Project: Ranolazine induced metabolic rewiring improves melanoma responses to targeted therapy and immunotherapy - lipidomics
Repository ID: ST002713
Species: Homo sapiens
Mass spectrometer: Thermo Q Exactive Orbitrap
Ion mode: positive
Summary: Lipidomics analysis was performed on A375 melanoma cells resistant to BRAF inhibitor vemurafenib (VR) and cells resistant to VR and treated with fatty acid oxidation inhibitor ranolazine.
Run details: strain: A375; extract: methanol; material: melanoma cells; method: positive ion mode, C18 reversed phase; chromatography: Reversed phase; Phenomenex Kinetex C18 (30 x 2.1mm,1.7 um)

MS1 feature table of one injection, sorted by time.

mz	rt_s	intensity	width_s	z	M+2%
573.3405	116	6.0e4	16	-	-
427.2819	116	5.6e4	10	-	-
199.1696	116	5.6e4	69	-	-
459.3065	116	5.5e4	63	-	-
287.1484	116	5.5e4	8	-	-
321.2411	116	5.4e4	18	-	-
149.1327	116	5.4e4	24	-	-
501.2827	116	5.4e4	10	-	-
237.2215	116	5.2e4	23	-	-
457.2917	116	5.1e4	32	-	-
511.4480	116	5.0e4	15	-	-
463.3392	116	5.0e4	9	-	-
191.1797	116	4.1e4	41	-	-
745.6118	117	2.0e5	14	-	-
495.2917	117	1.3e5	47	-	-
403.1940	117	9.3e4	29	-	-
567.3493	117	7.4e4	46	-	-
393.2227	117	7.0e4	24	-	-
423.3838	117	6.9e4	24	-	-
207.1382	117	6.3e4	44	-	-
199.1332	117	6.1e4	102	-	-
387.1995	117	6.1e4	32	-	-
493.2763	117	5.9e4	11	-	-
337.1625	117	5.8e4	15	-	-
309.2793	117	5.6e4	13	-	-
379.3214	117	5.1e4	15	-	-
337.2741	117	4.9e4	17	-	-
535.3597	117	4.8e4	16	-	-
499.4110	117	4.7e4	14	-	-
353.3410	118	2.1e5	27	-	-
489.3175	118	7.0e4	49	-	-
283.1156	118	5.8e4	32	-	-
227.1644	118	5.7e4	122	-	-
213.1852	118	5.2e4	116	-	-
206.0897	118	4.5e4	70	-	-
335.2211	118	4.4e4	22	-	-
421.2545	120	1.3e5	49	-	-
473.2260	120	1.2e5	16	-	-
341.1579	120	8.6e4	34	-	-
282.2793	120	7.8e4	10	-	-
343.1736	120	6.4e4	35	-	-
345.1525	120	5.7e4	15	-	-
164.9302	120	4.8e4	10	-	-
513.4271	120	4.2e4	9	-	-
293.2100	120	4.2e4	9	-	-
438.2440	121	1.4e5	16	-	-
451.2652	121	1.4e5	37	-	-
463.2656	121	8.2e4	47	-	-
375.2488	121	8.1e4	16	-	-
411.2250	121	6.9e4	15	-	-
519.2933	121	6.4e4	43	-	-
297.1313	121	6.1e4	35	-	-
345.1899	121	4.6e4	13	-	-
435.2702	122	3.3e5	18	-	-
374.3269	122	1.5e5	4	-	-
753.6167	122	1.4e5	6	-	-
509.3077	122	9.7e4	46	-	-
453.2813	122	9.3e4	38	-	-
283.1539	122	8.7e4	56	-	-
467.2616	122	8.4e4	37	-	-
569.4895	122	7.4e4	16	-	-
593.3649	122	7.4e4	46	-	-
163.0756	122	7.2e4	136	-	-
397.1843	122	6.7e4	33	-	-
411.1998	122	6.4e4	29	-	-
591.3500	122	6.2e4	24	-	-
383.2051	122	6.0e4	33	-	-
515.3339	122	6.0e4	19	-	-
285.1319	122	5.1e4	15	-	-
527.4426	122	4.9e4	19	-	-
625.5163	122	4.7e4	5	-	-
212.1284	122	4.5e4	10	-	-
611.5002	122	3.9e4	6	-	-
460.2906	122	3.8e4	9	-	-
327.2899	123	2.7e5	5	-	-
345.3002	123	2.4e5	4	-	-
433.2547	123	1.6e5	49	-	-
539.4789	123	1.6e5	10	-	-
491.2970	123	1.5e5	48	-	-
447.2704	123	1.5e5	46	-	-
479.2971	123	1.4e5	49	-	-
475.3018	123	1.2e5	53	-	-
497.3073	123	1.2e5	46	-	-
359.2054	123	1.0e5	55	-	-
477.2813	123	1.0e5	52	-	-
213.1488	123	9.7e4	86	-	-
391.2440	123	8.3e4	47	-	-
339.1423	123	7.7e4	33	-	-
513.3015	123	7.7e4	33	-	-
746.6147	123	7.7e4	11	-	-
265.1437	123	7.3e4	79	-	-
417.3368	123	7.2e4	8	-	-
645.4124	123	7.1e4	20	-	-
271.1540	123	7.0e4	47	-	-
309.1308	123	7.0e4	30	-	-
355.1740	123	6.9e4	38	-	-
269.2114	123	6.9e4	126	-	-
385.1837	123	6.8e4	33	-	-
369.1893	123	6.6e4	39	-	-
279.1954	123	6.3e4	23	-	-
163.1119	123	5.8e4	56	-	-
452.2850	123	5.2e4	11	-	-
155.0704	123	4.9e4	22	-	-
299.1855	123	4.7e4	16	-	-
193.1590	123	4.5e4	6	-	-
131.1181	123	4.5e4	9	-	-
135.0840	123	4.3e4	16	-	-
271.1153	123	4.3e4	9	-	-
132.1433	123	4.3e4	9	-	-
360.2379	123	4.2e4	15	-	-
479.3346	123	4.1e4	9	-	-
455.3348	125	3.0e5	5	-	-
383.3306	125	1.3e5	35	-	-
417.2597	125	1.2e5	69	-	-
423.2705	125	1.0e5	53	-	-
385.2214	125	5.1e4	16	-	-
359.2178	125	5.0e4	10	-	-
402.2492	125	4.9e4	8	-	-
239.0891	125	4.9e4	9	-	-
393.2605	125	4.7e4	13	-	-
583.5047	125	4.6e4	10	-	-
139.0949	125	4.0e4	6	-	-
459.2702	126	1.3e5	39	-	-
363.2526	126	1.1e5	15	-	-
457.2408	126	9.8e4	23	-	-
195.1231	126	7.7e4	133	-	-
295.1153	126	7.6e4	34	-	-
375.2128	126	6.2e4	18	-	-
340.3944	126	5.9e4	10	-	-
311.1472	126	5.9e4	33	-	-
211.1694	126	5.2e4	23	-	-
228.1961	127	2.8e5	6	-	-
377.2288	127	1.3e5	49	-	-
389.2284	127	1.2e5	43	-	-
329.1575	127	1.1e5	34	-	-
209.1539	127	9.4e4	113	-	-
244.1909	127	8.7e4	9	-	-
271.2271	127	6.6e4	28	-	-
323.1469	127	6.4e4	34	-	-
345.2025	127	5.5e4	27	-	-
379.2451	127	5.4e4	9	-	-
399.3264	127	5.4e4	9	-	-
719.5604	129	2.9e5	10	-	-
754.6358	129	2.3e5	4	-	-
284.2949	129	2.2e5	10	-	-
403.2441	129	1.1e5	47	-	-
393.2977	129	8.3e4	13	-	-
358.2016	130	3.2e5	88	-	-
157.0861	130	1.0e5	70	-	-
393.3724	130	9.5e4	11	-	-
1023.6523	130	9.4e4	9	-	-
185.1175	130	8.9e4	83	-	-
141.0911	130	8.9e4	72	-	-
729.4318	130	8.4e4	5	-	-
228.2326	130	7.0e4	139	-	-
449.2499	130	6.8e4	35	-	-
395.2052	130	6.4e4	21	-	-
329.1961	130	5.5e4	26	-	-
763.5661	131	2.9e5	10	1	-
277.2850	131	2.0e5	6	-	-
417.3685	131	1.7e5	11	-	-
741.6405	131	1.6e5	4	-	-
436.2706	131	1.6e5	54	-	-
418.2594	131	1.6e5	42	-	-
818.5658	131	1.5e5	5	-	-
478.3168	131	1.4e5	56	-	-
714.6051	131	1.3e5	8	-	-
283.2635	131	1.2e5	82	-	-
549.3390	131	1.1e5	53	-	-
473.2862	131	1.1e5	48	-	-
547.3235	131	9.7e4	49	-	-
290.2693	131	9.7e4	33	-	-
151.1483	131	9.6e4	13	-	-
392.2282	131	8.2e4	52	-	-
605.3656	131	8.0e4	46	-	-
241.1435	131	7.8e4	48	-	-
487.3020	131	7.7e4	47	-	-
237.1852	131	7.4e4	104	-	-
255.1957	131	7.1e4	59	-	-
448.2548	131	7.1e4	33	-	-
407.2388	131	7.0e4	26	-	-
477.3179	131	6.9e4	47	-	-
505.2764	131	6.9e4	24	-	-
455.2613	131	6.9e4	26	-	-
253.1800	131	6.7e4	62	-	-
135.0806	131	6.7e4	35	-	-
288.1806	131	6.6e4	24	-	-
269.1384	131	6.5e4	49	-	-
326.2325	131	6.4e4	18	-	-
161.0962	131	6.4e4	44	-	-
243.1230	131	6.2e4	28	-	-
517.3490	131	6.2e4	23	-	-
219.1382	131	6.2e4	43	-	-
304.1754	131	6.1e4	42	-	-
307.1904	131	6.0e4	28	-	-
555.3482	131	5.9e4	9	-	-
441.3371	131	5.8e4	9	-	-
529.4215	131	5.7e4	9	-	-
553.4948	131	5.7e4	5	-	-
265.2165	131	5.2e4	9	-	-
487.2660	131	5.2e4	28	-	-
187.0967	131	4.5e4	16	-	-
399.1778	132	9.9e4	33	-	-
253.1436	132	8.1e4	57	-	-
239.1280	132	8.0e4	49	-	-
465.2819	132	7.6e4	37	-	-
441.2249	132	7.2e4	19	-	-
775.5703	132	7.0e4	11	-	-
310.3108	132	6.4e4	5	-	-
297.1697	132	6.4e4	48	-	-
302.1965	132	6.3e4	44	-	-
149.0962	132	6.1e4	38	-	-
199.0967	132	5.9e4	35	-	-
323.1851	132	5.9e4	35	-	-
313.1639	132	5.8e4	29	-	-
357.1901	132	5.6e4	28	-	-
346.2231	132	5.4e4	18	-	-
369.2274	132	5.2e4	8	-	-
151.0755	132	5.2e4	25	-	-
171.1382	132	4.9e4	108	-	-
205.1226	132	4.5e4	11	-	-
265.1799	132	4.5e4	9	-	-
463.3013	134	2.1e5	20	1	-
485.2720	134	1.0e5	20	-	-
553.3334	134	7.9e4	46	-	-
418.2438	134	7.2e4	44	-	-
320.2073	134	6.3e4	29	-	-
169.1225	134	6.0e4	67	-	-
607.3810	134	5.7e4	46	-	-
173.1174	134	5.6e4	25	-	-
383.1686	134	5.2e4	26	-	-
197.1539	134	5.2e4	82	-	-
249.1489	134	4.7e4	23	-	-
166.0865	134	4.6e4	16	-	-
194.1179	135	1.0e5	125	-	-
407.3144	135	8.8e4	10	-	-
325.1631	135	7.2e4	37	-	-
511.3230	135	6.7e4	42	-	-
381.1893	135	6.5e4	34	-	-
466.2760	136	1.4e5	16	-	-
365.2288	136	8.8e4	47	-	-
165.0912	136	8.3e4	53	-	-
405.2595	136	8.1e4	69	-	-
589.3701	136	6.7e4	46	-	-
501.3181	136	6.4e4	52	-	-
225.1487	136	6.0e4	63	-	-
473.3247	137	1.5e5	9	-	-
581.5260	137	1.3e5	13	-	-
492.3399	137	1.2e5	9	-	-
181.0861	137	7.7e4	34	-	-
786.6717	137	6.8e4	11	-	-
327.1795	137	6.6e4	39	-	-
397.2222	137	6.5e4	28	-	-
295.2271	137	6.5e4	80	-	-
565.3340	137	6.4e4	43	-	-
425.2155	137	6.1e4	30	-	-
281.1747	137	5.8e4	38	-	-
132.1430	137	5.6e4	18	-	-
299.1486	137	5.4e4	46	-	-
315.1805	137	5.3e4	8	-	-
437.2504	137	5.1e4	20	-	-
480.3170	137	4.6e4	8	-	-
399.2499	137	4.4e4	14	-	-
384.2372	137	4.3e4	11	-	-
422.3266	139	2.7e5	5	-	-
190.0500	139	2.0e5	5	-	-
657.2349	139	1.9e5	8	-	-
251.1280	139	1.8e5	8	-	-
354.2852	139	1.7e5	77	-	-
493.3127	139	1.3e5	53	-	-
251.1643	139	1.1e5	82	-	-
267.1592	139	1.1e5	62	-	-
336.2016	139	9.7e4	54	-	-
801.6744	139	9.4e4	13	-	-
295.1906	139	9.4e4	54	-	-
503.2973	139	9.1e4	48	-	-
507.2919	139	8.8e4	46	-	-
559.3608	139	6.3e4	18	-	-
274.1651	139	6.2e4	46	-	-
201.1124	139	6.1e4	33	-	-
390.2130	139	6.0e4	25	-	-
309.1694	139	5.9e4	35	-	-
281.1375	139	5.3e4	33	-	-
260.1495	139	5.2e4	29	-	-
332.2076	139	5.1e4	10	-	-
527.3166	139	5.0e4	6	-	-
257.1386	139	4.9e4	30	-	-
212.1284	139	4.8e4	10	-	-
434.2389	139	4.4e4	13	-	-
429.3694	140	2.6e5	4	-	-
458.4206	140	1.5e5	11	-	-
301.2375	140	1.5e5	5	-	-
647.5129	140	1.2e5	4	-	-
129.0547	140	1.1e5	5	-	-
535.3236	140	1.1e5	48	-	-
337.2737	140	1.1e5	15	-	-
147.0653	140	1.0e5	6	-	-
419.2400	140	8.7e4	48	-	-
341.1962	140	8.3e4	48	-	-
475.2661	140	7.5e4	46	-	-
213.1123	140	7.2e4	53	-	-
521.3081	140	6.5e4	44	-	-
374.2174	140	6.1e4	43	-	-
545.3083	140	6.1e4	47	-	-
402.2486	140	6.0e4	29	-	-
461.2502	140	5.9e4	37	-	-
228.1598	140	5.8e4	124	-	-
345.2024	140	4.8e4	14	-	-
362.2543	140	4.4e4	16	-	-
368.4256	141	2.5e5	11	1	-
421.3283	141	8.3e4	6	-	-
429.2602	141	7.8e4	29	-	-
375.2126	141	7.6e4	17	-	-
187.1444	141	7.4e4	136	-	-
147.1574	141	7.4e4	76	-	-
415.2442	141	7.4e4	48	-	-
551.3548	141	7.3e4	47	-	-
223.1331	141	7.1e4	66	-	-
432.2593	141	5.8e4	37	-	-
239.1490	141	5.4e4	42	-	-
225.1126	141	5.4e4	33	-	-
403.2798	141	5.2e4	20	-	-
507.3289	141	5.0e4	28	-	-
493.2770	141	5.0e4	16	-	-
531.2946	141	4.3e4	8	-	-
900.5605	142	2.3e5	5	1	-
673.5275	142	2.3e5	5	-	-
623.5037	142	1.9e5	5	1	-
385.2944	142	1.9e5	6	-	-
728.5100	142	1.1e5	6	-	-
399.3474	142	1.1e5	18	-	-
139.1231	142	7.6e4	32	-	-
446.3113	142	6.1e4	13	-	-
363.2896	142	5.7e4	5	-	-
214.1440	142	4.9e4	36	-	-
131.1182	142	4.4e4	17	-	-
437.4357	144	1.6e5	15	-	-
611.5046	144	7.0e4	6	-	-
573.4892	144	6.6e4	8	-	-
454.4617	144	6.5e4	5	-	-
199.1695	144	4.5e4	8	-	-
339.2897	145	2.9e5	11	1	-
808.5119	145	1.6e5	8	-	-
661.5279	145	1.5e5	5	-	-
523.4713	145	1.3e5	9	-	-
321.3154	145	1.2e5	4	-	-
691.5382	146	1.5e5	5	-	-
676.4901	146	9.8e4	9	-	-
748.5133	148	3.2e5	5	-	-
878.5750	148	3.1e5	6	1	-
861.5480	148	1.5e5	6	1	-
883.5323	148	9.3e4	9	-	-
419.3157	149	3.3e5	10	1	-
563.5032	149	2.8e5	6	-	-
566.1763	149	1.8e5	9	1	-
501.3557	149	9.1e4	10	-	-
443.2761	149	6.4e4	53	-	-
758.4991	149	5.6e4	8	-	-
545.3437	149	5.3e4	22	-	-
726.5057	150	2.2e5	13	1	-
824.5441	150	2.1e5	4	-	-
589.5189	150	2.0e5	5	-	-
750.5646	150	1.3e5	6	-	-
419.2756	150	6.7e4	49	-	-
432.2962	150	5.3e4	8	-	-
551.5032	151	3.1e5	6	-	-
690.5065	151	2.3e5	5	-	-
784.5117	151	1.9e5	4	-	-
817.2587	151	1.7e5	4	-	-
777.5835	151	1.2e5	10	-	-
519.3280	151	1.0e5	49	-	-
445.2911	151	7.6e4	47	-	-
858.5243	151	5.8e4	9	-	-
139.0948	151	5.1e4	20	-	-
519.3682	153	2.9e5	9	-	-
663.3654	153	2.0e5	9	-	-
776.2313	153	1.9e5	5	1	-
802.5367	153	1.8e5	5	-	-
852.5557	153	1.8e5	9	-	-
647.3920	153	1.5e5	6	-	-
433.3312	153	1.4e5	8	-	-
413.3263	153	1.3e5	6	-	-
723.5401	153	1.1e5	6	-	-
531.3289	153	9.9e4	51	-	-
623.5722	153	9.6e4	13	-	-
615.5340	153	9.5e4	9	-	-
285.1698	153	8.7e4	48	-	-
561.3397	153	8.1e4	43	-	-
359.2182	153	6.2e4	24	-	-
573.3394	153	5.5e4	20	-	-
913.5792	154	2.8e5	6	1	-
195.1019	154	8.3e4	59	-	-
892.5929	154	7.8e4	18	-	-
301.1645	154	7.0e4	46	-	-
591.3509	154	6.3e4	15	-	-
293.1748	154	5.7e4	29	-	-
223.1694	154	5.3e4	13	-	-
748.5483	155	3.1e5	9	-	-
340.3575	155	2.1e5	4	-	-
786.5725	155	1.4e5	11	-	-
